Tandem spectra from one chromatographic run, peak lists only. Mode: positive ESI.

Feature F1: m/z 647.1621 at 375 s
360.228   10000
247.144   9873
244.129   5742
473.311   4189
219.149   2810
227.176   2256
361.231   2106
326.244   1736
248.148   1600
213.160   1450
445.316   1311
573.251   1278
474.315   1205
572.377   1018

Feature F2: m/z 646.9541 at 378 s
360.228   10000
247.144   9146
473.311   4153
244.129   4033
219.150   3325
361.231   2128
227.176   2023
326.244   1719
213.160   1578
248.148   1420
288.191   1394
445.317   1282
572.379   1199
199.181   1117

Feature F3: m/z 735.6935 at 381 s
279.133   10000
728.382   5093
280.137   4663
629.326   4285
728.885   3855
625.820   3262
559.294   2749
727.362   2615
732.397   2345
263.139   2291
323.206   2264
351.202   2211
729.390   1968
560.300   1779

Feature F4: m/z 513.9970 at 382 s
227.176   10000
298.213   9414
256.129   8311
188.071   8145
205.097   7563
355.197   7534
327.202   6318
199.181   6304
276.135   5435
238.119   3572
426.234   3455
299.216   2141
398.238   1824
328.205   1691

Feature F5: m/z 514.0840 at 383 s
298.213   10000
227.176   8945
188.071   7812
355.197   7783
205.097   7056
327.203   6118
256.129   6055
276.134   4722
199.181   4277
426.234   4250
238.119   3110
397.280   1931
299.215   1814
398.240   1693

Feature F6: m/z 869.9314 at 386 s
412.255   10000
299.170   5034
525.338   4927
341.218   4602
815.933   4207
798.766   3794
816.435   3596
799.101   3113
497.343   3064
513.803   2629
607.296   2522
798.430   2236
746.198   2197
413.257   2059

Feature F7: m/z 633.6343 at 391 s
316.165   10000
245.129   8667
401.254   4590
282.180   4114
318.180   4070
486.271   3743
429.249   3452
217.133   3416
317.168   2030
402.256   1959
430.252   1827
169.097   1721
205.097   1703
246.132   1536

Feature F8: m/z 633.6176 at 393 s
316.166   10000
245.129   6494
429.249   5015
401.255   4790
318.181   4316
486.269   3699
282.182   2734
217.134   2693
317.170   2281
205.097   1768
430.252   1635
487.274   1418
246.133   1284
319.183   1110

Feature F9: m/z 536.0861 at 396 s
391.196   10000
226.118   9771
374.171   8647
268.165   6782
393.248   5098
353.254   4436
276.135   3831
294.144   3623
277.117   3218
211.145   3188
411.259   3123
367.233   2991
310.212   2725
392.200   2659

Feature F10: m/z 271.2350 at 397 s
243.065   10000
215.070   9010
253.049   3709
197.060   1668
225.054   1439
244.070   1396
201.054   895
216.074   842
187.076   778
200.047   730
229.050   725
254.054   666
169.064   634
153.019   549

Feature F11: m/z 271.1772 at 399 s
243.065   10000
215.071   7668
253.050   4814
197.060   1564
244.068   1274
216.074   1226
153.019   1009
187.076   930
225.053   819
169.066   761
254.053   724
242.058   549
201.053   507
202.059   433

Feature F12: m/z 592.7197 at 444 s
226.119   10000
504.279   6948
268.165   4705
279.171   4255
353.254   3337
563.354   2856
373.186   2603
367.232   1990
480.317   1938
581.367   1919
452.321   1877
505.283   1786
393.248   1735
240.170   1653

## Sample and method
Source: Sorangium cellulosum
Acquired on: maXis 4G
Study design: Method development for SPL-MS2, a data acquisition approach for LC-MS2 of myxobacterial extracts, compared with standard auto-MS2. Two Sorangium cellulosum strains were grown in several media, and extracts pooled from three biological replicates were measured in technical triplicate, together with medium blanks.
Sample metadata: strain: So ceGT47; medium: M medium; extract: culture extract; method: SPL-MS2
Study: Sorangium cellulosum So ce38 and So ceGT47, various media, auto-MS2 and SPL-MS2
Repository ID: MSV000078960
